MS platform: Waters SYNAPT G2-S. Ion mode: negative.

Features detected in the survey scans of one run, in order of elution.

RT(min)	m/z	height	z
14.03	492.9880	1.8e4	-
14.06	116.9283	5.0e5	-
14.06	530.9724	1.6e5	-
14.06	532.9705	9.2e4	-
14.06	577.0772	9.2e4	-
14.06	369.9160	8.0e4	-
14.06	546.9528	7.3e4	-
14.06	117.9277	6.7e4	-
14.06	258.9897	2.5e4	-
14.06	114.9344	2.2e4	-
14.06	118.9277	2.0e4	-
14.10	490.7851	4.3e5	-
14.10	344.8500	4.1e5	-
14.10	488.7885	4.0e5	-
14.10	462.9843	3.9e5	1
14.10	508.9896	2.5e5	1
14.10	296.8683	2.3e5	-
14.10	298.8644	1.7e5	-
14.10	564.7187	1.6e5	-
14.10	595.0378	1.5e5	-
14.10	250.8631	1.4e5	-
14.10	636.7182	1.4e5	-
14.10	494.7746	1.3e5	-
14.10	566.7172	1.2e5	-
14.10	312.8633	1.2e5	-
14.10	158.9784	1.1e5	-
14.10	610.9154	1.0e5	-
14.10	202.9293	9.2e4	-
14.10	556.9911	8.8e4	-
14.10	314.8607	8.3e4	-
14.10	174.8640	7.2e4	-
14.10	158.9382	7.0e4	-
14.10	351.8645	6.2e4	-
14.10	199.8516	5.3e4	-
14.10	466.9818	4.6e4	-
14.10	176.8598	3.5e4	-
14.10	323.0189	3.0e4	-
14.10	353.8632	2.5e4	-
14.13	338.8595	4.6e5	-
14.13	334.8645	4.1e5	-
